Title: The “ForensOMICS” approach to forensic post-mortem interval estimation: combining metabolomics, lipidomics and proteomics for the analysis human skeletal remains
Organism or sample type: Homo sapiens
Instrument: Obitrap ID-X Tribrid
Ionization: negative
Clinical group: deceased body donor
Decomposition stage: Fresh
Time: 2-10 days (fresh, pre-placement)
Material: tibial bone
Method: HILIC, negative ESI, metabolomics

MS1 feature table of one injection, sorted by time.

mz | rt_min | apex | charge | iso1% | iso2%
509.328 | 2.93 | 5.2e4 | - | - | -
549.354 | 2.93 | 4.5e4 | - | - | -
742.474 | 2.94 | 1.3e5 | - | - | -
457.326 | 2.94 | 8.8e4 | - | - | -
799.464 | 2.94 | 7.6e4 | 1 | 61 | -
681.490 | 2.95 | 1.2e5 | - | - | -
477.357 | 2.95 | 6.4e4 | - | - | -
797.448 | 2.95 | 5.7e4 | 1 | 66 | -
698.447 | 2.96 | 1.3e5 | - | - | -
576.373 | 2.96 | 9.4e4 | 1 | 39 | -
588.372 | 2.96 | 4.9e4 | - | - | -
612.413 | 2.96 | 4.4e4 | - | - | -
839.458 | 2.97 | 4.1e4 | - | - | -
559.383 | 2.98 | 1.2e5 | 1 | 39 | -
825.479 | 2.98 | 9.4e4 | 1 | 69 | 27
571.382 | 2.98 | 4.7e4 | - | - | -
645.128 | 2.98 | 8.4e4 | 1 | 51 | 74
823.463 | 2.98 | 8.2e4 | 1 | 50 | -
387.201 | 2.98 | 5.1e4 | - | - | -
387.095 | 2.98 | 4.3e4 | - | - | -
672.147 | 2.99 | 5.3e4 | - | - | -
673.148 | 2.99 | 4.5e4 | - | - | -
699.375 | 3.00 | 5.1e4 | - | - | -
441.357 | 3.00 | 4.0e4 | - | - | -
552.364 | 3.01 | 7.7e4 | - | - | -
795.433 | 3.01 | 4.1e4 | 1 | 75 | -
585.398 | 3.02 | 2.0e5 | 1 | 39 | -
602.391 | 3.02 | 1.1e5 | - | - | -
537.378 | 3.02 | 5.2e4 | - | - | -
811.554 | 3.02 | 4.8e4 | - | - | -
467.336 | 3.02 | 4.7e4 | - | - | -
575.370 | 3.03 | 6.7e4 | - | - | -
611.413 | 3.03 | 6.2e4 | - | - | -
821.449 | 3.03 | 5.7e4 | 1 | 72 | -
673.487 | 3.03 | 4.8e4 | - | - | -
724.463 | 3.04 | 1.1e5 | - | - | -
553.409 | 3.04 | 7.5e4 | - | - | -
613.430 | 3.04 | 4.2e4 | - | - | -
531.371 | 3.04 | 4.0e4 | - | - | -
369.172 | 3.04 | 4.0e4 | - | - | -
719.508 | 3.05 | 5.8e4 | - | - | -
763.533 | 3.06 | 1.1e5 | - | - | -
583.382 | 3.06 | 8.6e4 | 1 | 31 | -
582.375 | 3.06 | 4.2e4 | - | - | -
375.273 | 3.06 | 4.0e4 | - | - | -
723.375 | 3.07 | 4.9e4 | - | - | -
761.518 | 3.07 | 4.8e4 | - | - | -
865.637 | 3.08 | 8.4e4 | 1 | 57 | -
837.569 | 3.08 | 5.6e4 | - | - | -
464.313 | 3.09 | 2.1e5 | 1 | 27 | -
839.584 | 3.09 | 7.6e4 | 1 | 60 | -
368.290 | 3.09 | 6.3e4 | - | - | -
792.568 | 3.10 | 1.7e5 | - | - | -
416.282 | 3.10 | 9.6e4 | - | - | -
626.388 | 3.10 | 8.0e4 | - | - | -
609.398 | 3.10 | 8.0e4 | 1 | 46 | -
391.260 | 3.11 | 8.9e4 | - | - | -
719.562 | 3.11 | 6.8e4 | 1 | 28 | -
847.590 | 3.12 | 1.8e5 | - | - | -
401.289 | 3.12 | 1.4e5 | - | - | -
699.502 | 3.12 | 5.2e4 | - | - | -
429.281 | 3.12 | 3.9e4 | - | - | -
977.596 | 3.13 | 4.2e4 | 1 | 63 | -
517.373 | 3.14 | 4.7e4 | - | - | -
655.419 | 3.14 | 4.5e4 | - | - | -
789.549 | 3.15 | 1.4e5 | - | - | -
818.583 | 3.15 | 1.2e5 | - | - | -
369.299 | 3.15 | 8.0e4 | - | - | -
493.334 | 3.15 | 5.3e4 | 1 | 50 | -
533.364 | 3.15 | 5.2e4 | 1 | 43 | -
452.372 | 3.15 | 4.9e4 | - | - | -
599.414 | 3.15 | 4.0e4 | - | - | -
971.692 | 3.15 | 4.0e4 | - | - | -
856.613 | 3.16 | 6.3e4 | - | - | -
559.344 | 3.17 | 8.1e4 | - | - | -
385.294 | 3.19 | 7.3e4 | - | - | -
815.565 | 3.20 | 9.6e4 | - | - | -
882.630 | 3.20 | 5.7e4 | - | - | -
560.382 | 3.20 | 4.4e4 | - | - | -
726.385 | 3.20 | 4.3e4 | - | - | -
684.338 | 3.20 | 4.0e4 | - | - | -
731.329 | 3.20 | 4.0e4 | - | - | -
873.606 | 3.20 | 1.6e5 | - | - | -
781.580 | 3.20 | 1.2e5 | 1 | 50 | -
827.585 | 3.20 | 1.1e5 | - | - | -
543.388 | 3.20 | 1.1e5 | 1 | 33 | -
858.614 | 3.20 | 7.2e4 | - | - | -
756.526 | 3.20 | 4.7e4 | - | - | -
831.596 | 3.21 | 1.9e5 | 1 | 62 | -
445.258 | 3.21 | 1.0e5 | - | - | -
537.320 | 3.22 | 8.7e4 | 1 | 31 | -
998.717 | 3.22 | 5.3e4 | - | - | -
412.121 | 3.22 | 5.2e4 | - | - | -
754.511 | 3.22 | 4.7e4 | - | - | -
979.667 | 3.22 | 4.1e4 | - | - | -
874.609 | 3.23 | 9.2e4 | - | - | -
465.357 | 3.23 | 4.7e4 | - | - | -
511.362 | 3.23 | 4.6e4 | - | - | -
442.352 | 3.26 | 9.7e4 | 1 | 28 | -
790.552 | 3.26 | 6.8e4 | - | - | -
530.368 | 3.26 | 6.4e4 | 1 | 48 | -
521.325 | 3.26 | 5.5e4 | 1 | 46 | -
521.383 | 3.27 | 1.1e5 | 1 | 41 | -
830.583 | 3.27 | 4.3e4 | - | - | -
523.362 | 3.28 | 7.7e4 | 1 | 44 | -
507.349 | 3.28 | 6.7e4 | - | - | -
730.327 | 3.28 | 6.0e4 | - | - | -
582.878 | 3.28 | 4.6e4 | - | - | -
513.334 | 3.28 | 4.5e4 | - | - | -
816.567 | 3.29 | 5.4e4 | - | - | -
724.502 | 3.29 | 4.4e4 | - | - | -
841.599 | 3.29 | 4.1e4 | - | - | -
772.374 | 3.30 | 8.1e4 | 1 | 69 | -
677.431 | 3.30 | 4.4e4 | - | - | -
799.464 | 3.32 | 6.4e4 | 1 | 57 | -
825.479 | 3.32 | 6.1e4 | 1 | 58 | -
841.473 | 3.32 | 4.5e4 | - | - | -
726.516 | 3.33 | 5.4e4 | - | - | -
843.488 | 3.33 | 4.4e4 | - | - | -
707.507 | 3.34 | 1.2e5 | - | - | -
723.502 | 3.34 | 7.4e4 | - | - | -
985.667 | 3.34 | 6.2e4 | - | - | -
650.367 | 3.34 | 4.9e4 | - | - | -
676.390 | 3.34 | 4.8e4 | - | - | -
888.604 | 3.34 | 4.2e4 | - | - | -
903.582 | 3.34 | 3.9e4 | - | - | -
720.488 | 3.35 | 1.8e5 | 1 | 53 | 27
746.504 | 3.35 | 1.7e5 | - | - | -
808.599 | 3.35 | 1.6e5 | - | - | -
807.559 | 3.35 | 1.4e5 | 1 | 62 | -
891.616 | 3.35 | 1.1e5 | - | - | -
1038.711 | 3.35 | 9.4e4 | - | - | -
897.626 | 3.35 | 7.6e4 | 1 | 63 | -
740.602 | 3.35 | 6.3e4 | - | - | -
855.578 | 3.35 | 6.1e4 | 1 | 84 | -
384.873 | 3.35 | 4.9e4 | - | - | -
770.506 | 3.35 | 4.4e4 | - | - | -
663.445 | 3.35 | 4.1e4 | - | - | -
508.348 | 3.36 | 2.3e5 | - | - | -
384.933 | 3.36 | 2.0e5 | - | - | -
719.482 | 3.36 | 1.8e5 | - | - | -
765.549 | 3.36 | 1.8e5 | - | - | -
700.463 | 3.36 | 1.4e5 | - | - | -
1021.714 | 3.36 | 1.3e5 | - | - | -
593.476 | 3.36 | 1.2e5 | 1 | 54 | -
1011.688 | 3.36 | 1.1e5 | 1 | 73 | -
693.465 | 3.36 | 8.6e4 | - | - | -
439.352 | 3.36 | 8.2e4 | - | - | -
965.688 | 3.36 | 7.4e4 | - | - | -
895.611 | 3.36 | 7.2e4 | 1 | 73 | -
527.288 | 3.36 | 6.7e4 | - | - | -
741.473 | 3.36 | 6.6e4 | - | - | -
588.895 | 3.36 | 5.0e4 | - | - | -
929.608 | 3.36 | 5.0e4 | - | - | -
1043.680 | 3.36 | 4.8e4 | - | - | -
671.428 | 3.36 | 4.4e4 | - | - | -
893.592 | 3.36 | 4.0e4 | - | - | -
718.472 | 3.37 | 2.2e5 | - | - | -
544.311 | 3.37 | 2.1e5 | - | - | -
481.329 | 3.37 | 2.0e5 | 1 | 38 | 44
861.606 | 3.37 | 1.9e5 | 1 | 63 | -
755.490 | 3.37 | 1.8e5 | 1 | 58 | -
381.193 | 3.37 | 1.5e5 | - | - | -
592.295 | 3.37 | 1.3e5 | 1 | 34 | -
777.549 | 3.37 | 1.2e5 | - | - | -
1035.693 | 3.37 | 1.2e5 | 1 | 74 | -
764.647 | 3.37 | 1.0e5 | - | - | -
431.191 | 3.37 | 1.0e5 | - | - | -
439.282 | 3.37 | 9.7e4 | - | - | -
772.483 | 3.37 | 9.4e4 | 1 | 59 | -
729.623 | 3.37 | 9.3e4 | 1 | 49 | -
871.611 | 3.37 | 8.4e4 | 1 | 69 | -
451.175 | 3.37 | 7.2e4 | - | - | -
1052.690 | 3.37 | 7.2e4 | - | - | -
697.445 | 3.37 | 7.1e4 | - | - | -
963.673 | 3.37 | 7.0e4 | 1 | 76 | -
1025.672 | 3.37 | 7.0e4 | 1 | 90 | -
869.594 | 3.37 | 6.6e4 | 1 | 84 | -
461.375 | 3.37 | 6.5e4 | - | - | -
813.603 | 3.37 | 6.0e4 | - | - | -
745.520 | 3.37 | 5.9e4 | - | - | -
749.518 | 3.37 | 5.5e4 | 1 | 68 | -
397.087 | 3.37 | 5.3e4 | - | - | -
925.768 | 3.37 | 5.1e4 | - | - | -
441.278 | 3.37 | 5.0e4 | - | - | -
689.436 | 3.37 | 4.6e4 | - | - | -
596.391 | 3.37 | 4.6e4 | - | - | -
898.588 | 3.37 | 4.4e4 | - | - | -
619.387 | 3.37 | 4.4e4 | - | - | -
725.480 | 3.38 | 1.8e5 | - | - | -
1037.707 | 3.38 | 1.6e5 | - | - | -
452.921 | 3.38 | 1.6e5 | - | - | -
378.916 | 3.38 | 1.4e5 | - | - | -
735.502 | 3.38 | 1.1e5 | 1 | 48 | -
1009.675 | 3.38 | 1.0e5 | 1 | 79 | -
715.453 | 3.38 | 9.0e4 | - | - | -
1027.682 | 3.38 | 8.9e4 | 1 | 74 | -
648.369 | 3.38 | 8.3e4 | 1 | 59 | -
447.346 | 3.38 | 7.9e4 | - | - | -
893.631 | 3.38 | 7.4e4 | - | - | -
561.300 | 3.38 | 5.8e4 | - | - | -
881.634 | 3.38 | 5.4e4 | 1 | 77 | -
797.501 | 3.38 | 5.4e4 | 1 | 80 | -
659.466 | 3.38 | 5.2e4 | - | - | -
402.161 | 3.38 | 5.2e4 | - | - | -
1050.671 | 3.38 | 5.1e4 | - | - | -
987.675 | 3.38 | 5.0e4 | 1 | 84 | -
1015.717 | 3.38 | 5.0e4 | - | - | -
695.469 | 3.38 | 5.0e4 | - | - | -
692.537 | 3.38 | 5.0e4 | - | - | -
939.634 | 3.38 | 4.7e4 | - | - | -
825.568 | 3.38 | 4.7e4 | - | - | -
617.182 | 3.38 | 4.3e4 | - | - | -
783.516 | 3.38 | 4.1e4 | - | - | -
937.620 | 3.38 | 3.9e4 | - | - | -
717.469 | 3.39 | 2.2e5 | - | - | -
699.461 | 3.39 | 1.5e5 | - | - | -
691.452 | 3.39 | 1.5e5 | 1 | 42 | -
1022.717 | 3.39 | 1.2e5 | - | - | -
380.270 | 3.39 | 1.1e5 | - | - | -
1054.705 | 3.39 | 1.0e5 | - | - | -
766.553 | 3.39 | 9.7e4 | - | - | -
912.605 | 3.39 | 8.6e4 | 1 | 86 | -
733.487 | 3.39 | 7.9e4 | 1 | 51 | -
911.604 | 3.39 | 7.2e4 | - | - | -
683.421 | 3.39 | 7.0e4 | - | - | -
708.511 | 3.39 | 6.9e4 | - | - | -
886.588 | 3.39 | 6.5e4 | - | - | -
983.657 | 3.39 | 6.2e4 | - | - | -
724.542 | 3.39 | 6.1e4 | - | - | -
890.602 | 3.39 | 5.3e4 | - | - | -
689.392 | 3.39 | 5.1e4 | - | - | -
771.482 | 3.39 | 4.9e4 | - | - | -
559.302 | 3.39 | 4.6e4 | - | - | -
753.475 | 3.39 | 4.6e4 | - | - | -
923.642 | 3.39 | 4.6e4 | - | - | -
844.593 | 3.39 | 4.4e4 | - | - | -
992.666 | 3.39 | 4.4e4 | - | - | -
781.543 | 3.39 | 4.3e4 | - | - | -
854.563 | 3.39 | 4.3e4 | - | - | -
404.290 | 3.39 | 4.1e4 | - | - | -
763.643 | 3.39 | 1.8e5 | - | - | -
385.192 | 3.39 | 1.2e5 | - | - | -
466.301 | 3.39 | 9.1e4 | - | - | -
834.577 | 3.39 | 8.2e4 | - | - | -
716.456 | 3.39 | 8.2e4 | - | - | -
690.512 | 3.39 | 7.7e4 | - | - | -
1051.688 | 3.39 | 6.8e4 | - | - | -
545.313 | 3.39 | 6.6e4 | - | - | -
919.608 | 3.39 | 4.7e4 | - | - | -
468.313 | 3.40 | 7.8e4 | - | - | -
433.294 | 3.40 | 7.6e4 | - | - | -
509.349 | 3.40 | 7.3e4 | - | - | -
411.268 | 3.40 | 5.8e4 | - | - | -
739.497 | 3.40 | 4.9e4 | - | - | -
927.598 | 3.41 | 4.5e4 | 1 | 87 | -
1001.686 | 3.41 | 4.4e4 | - | - | -
1007.656 | 3.41 | 4.0e4 | - | - | -
781.506 | 3.42 | 2.3e5 | 1 | 47 | -
558.363 | 3.42 | 8.8e4 | - | - | -
531.344 | 3.42 | 8.5e4 | 1 | 32 | -
882.596 | 3.42 | 7.5e4 | - | - | -
841.600 | 3.42 | 6.6e4 | - | - | -
887.589 | 3.42 | 6.6e4 | - | - | -
633.340 | 3.42 | 6.2e4 | - | - | -
499.354 | 3.42 | 5.3e4 | - | - | -
951.782 | 3.42 | 5.2e4 | - | - | -
415.232 | 3.42 | 5.1e4 | - | - | -
853.561 | 3.42 | 5.1e4 | - | - | -
747.506 | 3.42 | 5.1e4 | - | - | -
885.587 | 3.42 | 5.1e4 | - | - | -
807.523 | 3.42 | 4.3e4 | 1 | 52 | -
845.610 | 3.43 | 2.2e5 | - | - | -
744.488 | 3.43 | 2.0e5 | 1 | 42 | -
495.367 | 3.43 | 1.6e5 | 1 | 26 | -
509.383 | 3.43 | 1.1e5 | 1 | 43 | -
362.281 | 3.43 | 1.1e5 | - | - | -
517.388 | 3.43 | 7.7e4 | - | - | -
921.627 | 3.43 | 6.8e4 | - | - | -
752.495 | 3.43 | 6.4e4 | - | - | -
778.553 | 3.43 | 6.0e4 | - | - | -
938.621 | 3.43 | 5.7e4 | - | - | -
768.490 | 3.43 | 5.6e4 | - | - | -
372.310 | 3.44 | 1.7e5 | 1 | 35 | -
675.387 | 3.44 | 8.6e4 | - | - | -
613.429 | 3.44 | 8.5e4 | 1 | 39 | -
682.495 | 3.44 | 5.7e4 | - | - | -
849.490 | 3.44 | 5.2e4 | - | - | -
750.478 | 3.44 | 4.5e4 | - | - | -
564.388 | 3.45 | 1.5e5 | 1 | 42 | -
593.365 | 3.45 | 1.1e5 | 1 | 36 | -
427.352 | 3.45 | 7.3e4 | - | - | -
752.530 | 3.46 | 1.0e5 | - | - | -
799.464 | 3.46 | 8.3e4 | 1 | 56 | -
841.473 | 3.46 | 6.5e4 | 1 | 66 | -
846.613 | 3.47 | 1.2e5 | - | - | -
681.492 | 3.47 | 1.2e5 | - | - | -
541.336 | 3.47 | 7.4e4 | - | - | -
813.602 | 3.47 | 4.0e4 | - | - | -
804.568 | 3.48 | 6.1e4 | - | - | -
738.520 | 3.49 | 6.7e4 | - | - | -
387.095 | 3.50 | 6.6e4 | - | - | -
779.492 | 3.50 | 5.4e4 | - | - | -
825.480 | 3.51 | 1.5e5 | 1 | 59 | -
864.625 | 3.51 | 1.3e5 | - | - | -
719.146 | 3.51 | 1.0e5 | 1 | 66 | 75
747.166 | 3.51 | 8.2e4 | 1 | 61 | -
843.593 | 3.51 | 6.7e4 | - | - | -
403.262 | 3.52 | 2.2e5 | 1 | 31 | -
737.518 | 3.52 | 1.2e5 | - | - | -
803.565 | 3.52 | 1.1e5 | - | - | -
746.165 | 3.52 | 9.0e4 | - | - | -
829.601 | 3.53 | 1.8e5 | 1 | 61 | -
643.476 | 3.53 | 4.6e4 | - | - | -
834.545 | 3.54 | 7.9e4 | 1 | 77 | -
763.533 | 3.55 | 1.3e5 | 1 | 56 | -
597.435 | 3.55 | 4.0e4 | - | - | -
825.606 | 3.56 | 1.6e5 | 1 | 57 | -
639.445 | 3.56 | 8.5e4 | - | - | -
451.341 | 3.56 | 5.7e4 | - | - | -
721.523 | 3.57 | 1.8e5 | 1 | 49 | -
855.616 | 3.58 | 2.0e5 | 1 | 52 | -
541.372 | 3.58 | 1.5e5 | - | - | -
495.219 | 3.58 | 1.0e5 | 1 | 29 | -
615.424 | 3.58 | 8.3e4 | 1 | 42 | -
869.631 | 3.58 | 7.8e4 | 1 | 68 | -
444.222 | 3.58 | 6.1e4 | - | - | -
655.351 | 3.58 | 5.4e4 | 1 | 61 | -
872.613 | 3.58 | 5.3e4 | - | - | -
818.550 | 3.58 | 5.2e4 | - | - | -
919.607 | 3.58 | 4.3e4 | - | - | -
466.243 | 3.59 | 6.0e4 | - | - | -
763.461 | 3.59 | 5.0e4 | - | - | -
896.651 | 3.59 | 4.1e4 | - | - | -
571.434 | 3.60 | 5.2e4 | 1 | 51 | -
914.585 | 3.61 | 7.8e4 | - | - | -
589.430 | 3.61 | 7.4e4 | 1 | 51 | -
860.630 | 3.62 | 1.4e5 | - | - | -
895.647 | 3.62 | 5.6e4 | - | - | -
719.508 | 3.62 | 5.3e4 | - | - | -
596.487 | 3.62 | 5.3e4 | 1 | 47 | -
605.334 | 3.62 | 4.1e4 | - | - | -
586.458 | 3.62 | 3.9e4 | - | - | -
810.615 | 3.63 | 1.8e5 | 1 | 21 | -
641.460 | 3.63 | 9.7e4 | 1 | 55 | -
606.420 | 3.63 | 4.3e4 | - | - | -
913.581 | 3.64 | 1.1e5 | - | - | -
701.518 | 3.64 | 6.0e4 | - | - | -
816.538 | 3.64 | 5.5e4 | - | - | -
862.573 | 3.64 | 4.9e4 | - | - | -
747.539 | 3.65 | 2.3e5 | 1 | 56 | -
640.448 | 3.65 | 4.3e4 | - | - | -
861.568 | 3.66 | 7.2e4 | - | - | -
658.451 | 3.66 | 6.1e4 | - | - | -
853.636 | 3.67 | 2.1e5 | - | - | -
615.445 | 3.67 | 1.3e5 | 1 | 41 | -
951.572 | 3.67 | 1.3e5 | 1 | 64 | 55
782.456 | 3.67 | 4.7e4 | - | - | -
753.510 | 3.67 | 4.5e4 | - | - | -
979.592 | 3.67 | 4.4e4 | - | - | -
863.622 | 3.70 | 1.9e5 | - | - | -
668.480 | 3.70 | 1.6e5 | - | - | -
915.595 | 3.70 | 1.3e5 | 1 | 53 | 28
854.641 | 3.70 | 1.1e5 | - | - | -
978.591 | 3.70 | 7.1e4 | - | - | -
774.557 | 3.70 | 6.9e4 | - | - | -
632.435 | 3.70 | 6.5e4 | - | - | -
656.436 | 3.70 | 4.6e4 | - | - | -
808.472 | 3.70 | 4.5e4 | - | - | -
865.637 | 3.71 | 1.5e5 | 1 | 57 | -
657.448 | 3.72 | 9.6e4 | - | - | -
887.585 | 3.73 | 6.0e4 | 1 | 51 | -
741.549 | 3.73 | 5.3e4 | - | - | -
894.594 | 3.73 | 3.9e4 | - | - | -
801.586 | 3.74 | 1.7e5 | - | - | -
665.461 | 3.74 | 1.6e5 | - | - | -
710.485 | 3.74 | 1.5e5 | - | - | -
727.534 | 3.74 | 8.8e4 | 1 | 63 | -
1057.731 | 3.74 | 5.1e4 | - | - | -
623.450 | 3.74 | 5.1e4 | - | - | -
684.468 | 3.75 | 1.6e5 | - | - | -
1031.713 | 3.75 | 8.4e4 | 1 | 68 | 35
781.453 | 3.75 | 7.9e4 | - | - | -
455.248 | 3.75 | 7.5e4 | - | - | -
480.368 | 3.75 | 4.7e4 | - | - | -
482.383 | 3.78 | 4.6e4 | - | - | -
1034.677 | 3.78 | 4.4e4 | - | - | -
818.550 | 3.78 | 4.0e4 | - | - | -
655.433 | 3.79 | 4.2e4 | - | - | -
608.427 | 3.79 | 4.0e4 | - | - | -
694.495 | 3.80 | 1.6e5 | - | - | -
682.451 | 3.80 | 1.0e5 | - | - | -
989.692 | 3.80 | 9.9e4 | 1 | 67 | -
991.703 | 3.80 | 8.4e4 | 1 | 62 | -
666.464 | 3.80 | 7.8e4 | - | - | -
899.603 | 3.80 | 5.0e4 | - | - | -
1033.675 | 3.80 | 4.5e4 | - | - | -
1015.719 | 3.81 | 1.4e5 | 1 | 90 | 42
1041.738 | 3.81 | 1.3e5 | 1 | 76 | -
779.438 | 3.81 | 8.3e4 | 1 | 52 | -
